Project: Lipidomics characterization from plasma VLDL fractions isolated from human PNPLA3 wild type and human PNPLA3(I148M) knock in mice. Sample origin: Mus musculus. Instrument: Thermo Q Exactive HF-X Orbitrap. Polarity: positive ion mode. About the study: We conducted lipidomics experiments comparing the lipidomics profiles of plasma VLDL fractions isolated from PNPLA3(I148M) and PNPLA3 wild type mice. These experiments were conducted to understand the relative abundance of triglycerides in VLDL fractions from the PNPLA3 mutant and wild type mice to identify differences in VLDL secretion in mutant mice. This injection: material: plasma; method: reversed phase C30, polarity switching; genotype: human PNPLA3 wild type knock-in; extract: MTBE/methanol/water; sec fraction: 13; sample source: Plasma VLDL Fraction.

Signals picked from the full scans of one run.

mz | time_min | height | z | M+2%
242.2478 | 3.38 | 1.2e5 | - | -
676.5001 | 3.40 | 2.7e5 | 1 | -
297.2400 | 3.47 | 2.2e5 | - | -
486.3463 | 3.50 | 1.4e5 | - | -
483.3682 | 3.58 | 1.5e5 | - | -
684.4451 | 3.59 | 1.3e5 | - | -
505.3502 | 3.61 | 1.2e5 | - | -
392.3137 | 3.62 | 1.1e5 | - | -
383.2790 | 3.64 | 1.1e5 | - | -
439.3415 | 3.65 | 4.3e5 | 1 | -
461.3236 | 3.65 | 2.0e5 | 1 | -
352.2844 | 3.65 | 1.6e5 | - | -
637.3055 | 3.67 | 4.7e5 | 1 | -
697.3630 | 3.67 | 1.3e5 | - | -
283.1891 | 3.67 | 1.0e5 | - | -
395.3156 | 3.68 | 1.9e5 | - | -
440.3715 | 3.68 | 1.1e5 | - | -
804.6048 | 3.68 | 1.1e5 | 1 | -
339.2524 | 3.70 | 1.3e5 | - | -
368.3158 | 3.74 | 1.3e5 | - | -
305.1571 | 3.86 | 1.6e5 | - | -
261.0658 | 4.00 | 3.3e5 | - | -
201.0083 | 4.00 | 1.4e5 | - | -
487.3598 | 4.00 | 1.0e5 | - | -
407.2557 | 4.19 | 1.4e5 | - | -
285.2980 | 4.21 | 3.3e5 | - | -
447.2485 | 4.21 | 1.4e5 | - | -
299.2581 | 4.22 | 1.4e5 | - | -
425.2668 | 4.22 | 1.2e5 | - | -
368.4251 | 4.24 | 1.6e5 | 1 | -
369.3839 | 4.31 | 2.9e5 | 1 | -
554.1764 | 4.34 | 2.6e5 | - | -
371.1012 | 4.34 | 1.7e5 | - | -
555.1769 | 4.34 | 1.6e5 | 1 | -
688.4648 | 4.42 | 1.2e5 | - | -
693.4191 | 4.42 | 1.1e5 | - | -
314.3416 | 4.45 | 2.8e5 | - | -
374.3629 | 4.60 | 1.4e5 | - | -
385.3787 | 4.61 | 1.9e5 | 1 | -
650.4392 | 4.70 | 1.4e5 | 1 | -
270.3155 | 4.74 | 1.7e5 | - | -
325.2711 | 5.01 | 2.8e5 | - | -
409.3716 | 5.10 | 1.0e5 | - | -
391.3417 | 5.13 | 1.0e5 | - | -
383.4441 | 5.25 | 4.4e5 | - | -
431.3843 | 5.59 | 2.7e5 | 1 | -
430.3642 | 5.59 | 2.5e5 | 1 | -
608.4736 | 5.85 | 1.7e5 | - | -
564.4474 | 5.94 | 1.7e5 | 1 | -
520.4212 | 6.03 | 2.1e5 | 1 | -
628.1952 | 6.10 | 3.6e5 | 1 | 37
339.2869 | 6.11 | 3.2e5 | 1 | -
476.3950 | 6.13 | 1.7e5 | - | -
211.1692 | 6.22 | 1.1e5 | - | -
225.0653 | 6.50 | 1.3e5 | - | -
223.0699 | 6.51 | 2.8e5 | - | -
384.3471 | 6.53 | 3.2e5 | - | -
398.3627 | 6.53 | 1.1e5 | - | -
366.1393 | 6.54 | 2.2e5 | - | -
804.6051 | 6.54 | 1.3e5 | - | -
448.3376 | 6.56 | 1.1e5 | - | -
298.3103 | 6.60 | 1.0e5 | - | -
470.3509 | 6.65 | 1.0e5 | - | -
717.5560 | 6.68 | 1.5e5 | - | -
542.4266 | 6.71 | 1.0e5 | - | -
339.1390 | 6.74 | 1.3e5 | - | -
834.6155 | 6.77 | 1.4e5 | - | -
305.0290 | 6.77 | 1.2e5 | - | -
673.5294 | 6.80 | 1.8e5 | - | -
716.5519 | 6.81 | 3.3e5 | - | -
717.6127 | 6.81 | 1.9e5 | - | -
207.0854 | 6.81 | 1.0e5 | - | -
310.2351 | 6.81 | 1.0e5 | - | -
454.2927 | 6.82 | 4.3e5 | 1 | -
688.5209 | 6.82 | 3.7e5 | 1 | -
436.3418 | 6.82 | 2.6e5 | 1 | -
479.3481 | 6.82 | 2.2e5 | 1 | -
601.4717 | 6.82 | 2.2e5 | - | -
429.2403 | 6.82 | 1.9e5 | - | -
319.2841 | 6.82 | 1.8e5 | - | -
453.3980 | 6.82 | 1.7e5 | - | -
803.5443 | 6.82 | 1.6e5 | - | -
529.3253 | 6.82 | 1.4e5 | - | -
820.5993 | 6.82 | 1.2e5 | - | -
435.3219 | 6.82 | 1.2e5 | - | -
528.4380 | 6.82 | 1.1e5 | - | -
279.1582 | 6.84 | 1.4e5 | - | -
733.5505 | 6.84 | 1.1e5 | - | -
385.3505 | 6.84 | 1.0e5 | - | -
746.5627 | 6.86 | 4.0e5 | - | -
659.5137 | 6.86 | 3.6e5 | - | -
645.4983 | 6.86 | 1.9e5 | - | -
776.5733 | 6.87 | 1.7e5 | - | -
339.3733 | 6.87 | 1.2e5 | - | -
328.2845 | 6.87 | 1.1e5 | - | -
483.4087 | 6.89 | 4.4e5 | - | -
395.3560 | 6.89 | 2.4e5 | - | -
557.4455 | 6.89 | 2.2e5 | - | -
469.3931 | 6.89 | 2.0e5 | - | -
496.3854 | 6.90 | 1.2e5 | - | -
672.5258 | 6.92 | 4.3e5 | - | -
208.1696 | 6.92 | 1.3e5 | - | -
388.3420 | 6.93 | 2.3e5 | - | -
381.3403 | 6.93 | 1.2e5 | - | -
371.3153 | 6.95 | 3.6e5 | 1 | -
497.4243 | 6.96 | 2.6e5 | - | -
747.5663 | 6.96 | 2.1e5 | - | -
309.1305 | 6.96 | 1.1e5 | - | -
353.3244 | 6.98 | 1.0e5 | - | -
227.2117 | 6.99 | 1.1e5 | - | -
457.3501 | 6.99 | 1.0e5 | - | -
429.3188 | 7.01 | 1.3e5 | - | -
266.1385 | 7.01 | 1.1e5 | - | -
464.3948 | 7.01 | 1.0e5 | - | -
760.6975 | 7.01 | 1.0e5 | - | -
415.3029 | 7.05 | 1.4e5 | - | -
421.3521 | 7.05 | 1.1e5 | - | -
408.3323 | 7.06 | 1.4e5 | - | -
209.1649 | 7.11 | 1.1e5 | - | -
510.4027 | 7.11 | 1.1e5 | - | -
224.9357 | 7.13 | 1.0e5 | - | -
760.5783 | 7.14 | 2.2e5 | - | -
759.6730 | 7.14 | 1.7e5 | - | -
616.4905 | 7.14 | 1.1e5 | - | -
684.6604 | 7.15 | 1.3e5 | - | -
336.3256 | 7.18 | 2.4e5 | - | -
720.6529 | 7.20 | 1.2e5 | - | -
726.6928 | 7.21 | 1.0e5 | - | -
323.2189 | 7.23 | 1.2e5 | - | -
392.3735 | 7.23 | 1.1e5 | - | -
541.4508 | 7.24 | 2.6e5 | - | -
786.6859 | 7.24 | 1.2e5 | - | -
203.1504 | 7.26 | 1.3e5 | - | -
760.6657 | 7.27 | 2.4e5 | - | -
740.5779 | 7.29 | 2.3e5 | 1 | -
716.6304 | 7.29 | 1.9e5 | - | -
683.6092 | 7.30 | 4.3e5 | 1 | -
665.5971 | 7.30 | 3.8e5 | 1 | -
747.6828 | 7.30 | 3.4e5 | 1 | -
265.0034 | 7.30 | 1.3e5 | - | -
256.2270 | 7.30 | 1.1e5 | - | -
875.7564 | 7.32 | 1.5e5 | 1 | -
290.2839 | 7.32 | 1.2e5 | - | -
785.6879 | 7.32 | 1.0e5 | - | -
701.6907 | 7.33 | 1.2e5 | - | -
353.3025 | 7.33 | 1.2e5 | - | -
719.6498 | 7.35 | 4.2e5 | - | -
406.3291 | 7.35 | 3.8e5 | - | -
760.6977 | 7.35 | 1.0e5 | - | -
739.5738 | 7.36 | 4.0e5 | - | -
769.7149 | 7.36 | 1.9e5 | - | -
726.6112 | 7.36 | 1.8e5 | - | -
364.3053 | 7.36 | 1.3e5 | - | -
478.4105 | 7.36 | 1.2e5 | - | -
227.1005 | 7.36 | 1.1e5 | - | -
762.6930 | 7.36 | 1.1e5 | - | -
679.6354 | 7.38 | 3.3e5 | 1 | -
707.1693 | 7.38 | 1.3e5 | 1 | -
455.2964 | 7.38 | 1.2e5 | - | -
725.6878 | 7.40 | 2.8e5 | - | -
420.3681 | 7.51 | 1.8e5 | - | -
224.0117 | 7.51 | 1.6e5 | - | -
269.2102 | 7.51 | 1.2e5 | - | -
496.3850 | 7.51 | 1.0e5 | - | -
760.6966 | 7.54 | 1.3e5 | - | -
680.6383 | 7.55 | 1.7e5 | - | -
666.6010 | 7.55 | 1.6e5 | - | -
786.6860 | 7.55 | 1.1e5 | - | -
701.6909 | 7.55 | 1.1e5 | - | -
761.6931 | 7.57 | 2.2e5 | 1 | -
437.3609 | 7.57 | 2.1e5 | - | -
726.6916 | 7.58 | 1.4e5 | - | -
262.2376 | 7.61 | 1.0e5 | - | -
470.4206 | 7.66 | 2.7e5 | 1 | -
875.7563 | 7.67 | 1.3e5 | 1 | -
720.6526 | 7.67 | 1.1e5 | - | -
270.2426 | 7.68 | 2.1e5 | - | -
492.4027 | 7.73 | 2.3e5 | 1 | -
225.1960 | 7.73 | 1.0e5 | - | -
215.1754 | 7.82 | 1.1e5 | - | -
368.4251 | 7.85 | 1.7e5 | - | -
271.1764 | 7.86 | 1.1e5 | - | -
542.4267 | 7.98 | 1.0e5 | - | -
407.3339 | 8.01 | 1.3e5 | - | -
423.3450 | 8.02 | 2.2e5 | - | -
510.4037 | 8.13 | 1.0e5 | - | -
419.3154 | 8.16 | 1.8e5 | - | -
421.3520 | 8.19 | 1.0e5 | - | -
441.2977 | 8.22 | 1.9e5 | - | -
360.3235 | 8.24 | 4.5e5 | 1 | -
312.3258 | 8.24 | 3.9e5 | - | -
216.1595 | 8.24 | 1.1e5 | - | -
381.3403 | 8.27 | 1.1e5 | - | -
405.1255 | 8.27 | 1.0e5 | - | -
404.3313 | 8.33 | 1.2e5 | - | -
697.6581 | 8.33 | 1.1e5 | - | -
751.6333 | 8.36 | 3.3e5 | 1 | -
277.0693 | 8.36 | 1.9e5 | - | -
461.3364 | 8.36 | 1.0e5 | - | -
479.3486 | 8.36 | 1.0e5 | - | -
